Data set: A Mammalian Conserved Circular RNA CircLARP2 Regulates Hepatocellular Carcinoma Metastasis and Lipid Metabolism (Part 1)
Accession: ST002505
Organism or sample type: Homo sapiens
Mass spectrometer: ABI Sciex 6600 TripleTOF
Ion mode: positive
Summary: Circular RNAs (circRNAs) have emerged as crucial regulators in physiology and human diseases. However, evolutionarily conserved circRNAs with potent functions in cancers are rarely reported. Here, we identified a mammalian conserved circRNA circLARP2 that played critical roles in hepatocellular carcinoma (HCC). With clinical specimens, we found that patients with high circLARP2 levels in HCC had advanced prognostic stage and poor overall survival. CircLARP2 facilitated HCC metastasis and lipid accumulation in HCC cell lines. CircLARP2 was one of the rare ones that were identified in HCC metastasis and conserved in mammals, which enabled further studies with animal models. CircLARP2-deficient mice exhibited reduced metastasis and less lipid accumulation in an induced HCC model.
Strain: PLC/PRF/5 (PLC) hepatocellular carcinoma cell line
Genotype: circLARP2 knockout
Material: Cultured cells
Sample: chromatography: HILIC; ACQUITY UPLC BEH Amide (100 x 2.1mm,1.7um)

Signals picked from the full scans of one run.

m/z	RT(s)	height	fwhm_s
203.085	43	3.8e3	5
352.321	43	3.1e3	8
658.505	43	2.5e3	5
127.038	43	2.1e3	13
328.320	43	2.1e3	9
300.288	44	5.5e3	10
244.188	44	5.0e3	14
610.179	44	2.2e3	37
456.334	44	2.1e3	11
244.262	44	2.1e3	13
107.048	44	1.1e4	14
286.308	44	9.1e3	17
432.278	44	7.8e3	12
307.224	44	2.8e3	3
130.063	45	1.8e4	14
281.194	45	6.7e3	4
196.095	46	1.8e4	3
179.069	46	9.4e3	3
136.075	46	7.7e3	6
223.153	46	6.7e3	5
137.059	46	6.1e3	3
139.112	46	2.8e3	20
148.040	46	2.8e3	4
169.074	46	2.2e3	11
223.150	46	6.5e3	7
360.372	46	4.0e3	8
245.134	46	2.9e3	3
203.139	46	2.1e3	15
102.053	47	1.1e4	7
172.095	47	2.8e3	5
257.223	48	4.8e3	3
253.161	48	3.5e3	6
189.119	48	2.5e3	8
402.393	48	2.2e3	5
171.137	48	5.1e3	8
315.106	48	3.2e3	7
314.215	48	2.2e3	8
285.294	48	2.0e3	9
325.249	49	1.3e4	7
104.070	49	5.2e3	7
345.232	49	2.2e3	6
287.311	49	2.1e3	14
325.246	50	1.3e4	4
267.179	50	6.2e3	7
132.043	50	3.8e3	21
242.281	50	2.4e3	7
129.101	50	2.4e3	10
136.062	50	2.3e3	11
317.323	51	7.2e3	11
84.044	51	5.2e3	9
375.361	51	3.3e3	5
231.120	51	3.1e3	11
279.159	51	2.6e3	6
74.059	51	1.8e4	8
306.261	51	4.1e3	12
111.090	51	3.4e3	11
241.190	51	3.0e3	7
142.121	51	2.9e3	13
257.269	51	2.4e3	5
209.137	52	5.3e3	18
86.059	52	4.8e3	7
344.314	52	2.9e3	7
270.277	52	2.6e3	15
304.310	52	1.2e4	10
175.085	52	9.2e3	18
150.054	52	8.0e3	11
263.239	52	3.4e3	11
152.068	52	2.7e3	13
358.240	52	2.4e3	7
388.251	53	1.1e4	11
233.149	53	2.5e3	15
347.331	54	4.1e3	7
157.074	54	3.8e3	13
221.090	54	3.8e3	11
184.094	54	3.4e3	11
90.054	54	6.8e3	7
221.093	54	4.5e3	13
289.293	54	3.5e3	9
184.098	54	3.4e3	5
242.285	54	3.3e3	17
233.175	54	3.0e3	7
72.044	54	2.9e3	22
89.070	54	2.7e3	21
335.107	54	2.6e3	11
231.094	55	3.8e3	15
100.074	55	3.6e3	18
340.346	55	2.8e3	5
63.997	56	1.0e4	7
258.278	56	1.2e4	20
253.164	56	4.6e3	19
231.098	56	4.6e3	5
183.076	56	2.3e3	15
761.589	57	6.9e3	14
176.069	57	4.4e3	12
402.267	57	2.1e3	5
165.112	57	2.0e3	5
703.579	58	6.7e3	5
273.426	58	6.3e3	24
196.124	58	3.1e3	9
259.284	58	2.7e3	13
362.324	58	1.5e4	14
125.058	58	7.8e3	6
192.157	58	4.9e3	7
157.077	58	3.0e3	8
701.564	58	2.4e3	5
136.060	58	2.2e3	23
310.314	58	2.1e3	3
173.074	59	4.9e3	16
353.044	59	4.3e3	19
245.103	59	3.8e3	2
476.306	59	3.6e3	6
389.252	59	3.5e3	5
320.303	59	3.4e3	7
372.227	59	2.3e3	9
220.105	59	2.3e3	5
426.361	59	2.1e3	7
106.028	60	7.9e3	9
286.309	60	6.8e3	13
105.044	60	5.6e3	7
280.261	60	3.3e3	4
217.103	60	9.5e3	7
96.043	60	8.8e3	8
151.097	60	6.3e3	10
175.087	60	5.3e3	4
230.249	60	2.9e3	3
262.136	60	2.1e3	3
78.033	61	1.8e4	8
223.140	61	8.3e3	11
265.069	61	4.5e3	6
277.104	61	4.3e3	6
221.090	61	4.1e3	11
241.155	61	2.8e3	9
513.531	61	2.7e3	5
400.339	61	2.6e3	7
95.059	61	2.5e3	4
347.330	61	2.3e3	6
387.264	61	2.1e3	27
89.059	62	4.6e3	6
147.075	62	4.3e3	9
363.332	62	3.3e3	4
77.013	62	2.7e3	7
377.046	62	2.5e3	4
304.280	62	2.2e3	5
272.122	62	2.1e3	8
102.054	62	1.6e4	12
261.132	62	1.3e4	8
313.270	62	6.0e3	13
146.059	62	3.9e3	31
156.139	62	2.5e3	17
256.174	63	4.8e3	12
704.576	63	3.1e3	25
207.123	63	2.9e3	15
228.193	63	2.2e3	8
257.102	64	4.1e3	9
335.102	64	3.9e3	19
262.131	64	2.2e3	7
184.132	64	1.5e4	9
111.090	64	3.3e3	38
166.121	64	2.3e3	10
182.092	64	2.1e3	7
300.154	64	2.1e3	8
219.135	64	2.0e3	7
285.095	65	4.1e3	8
334.293	66	4.0e3	17
219.176	66	2.7e3	10
136.059	66	2.4e3	3
218.090	67	4.2e3	9
354.337	67	3.0e3	9
285.181	67	2.9e3	13
133.085	68	1.3e4	21
261.128	68	1.1e4	10
177.112	68	7.9e3	19
60.044	68	5.6e3	12
404.337	68	2.6e3	8
402.392	69	2.8e3	7
329.317	69	2.4e3	12
221.093	70	2.8e3	4
329.310	70	2.3e3	7
121.067	70	2.4e3	10
357.061	71	7.9e3	14
96.042	71	2.4e3	3
301.369	72	4.6e3	6
173.070	72	4.4e3	48
321.126	72	3.2e3	7
415.002	72	2.6e3	8
108.054	72	2.6e3	12
285.098	72	5.0e3	6
201.162	72	3.5e3	4
70.065	73	1.9e4	11
125.070	73	1.6e4	10
284.293	73	4.3e3	7
98.022	73	4.0e3	6
377.041	74	3.7e3	11
375.362	74	3.5e3	7
108.044	74	2.7e3	6
221.089	74	2.4e3	3
775.074	74	2.3e3	5
115.049	74	4.6e3	9
335.105	74	4.4e3	10
205.087	74	3.5e3	12
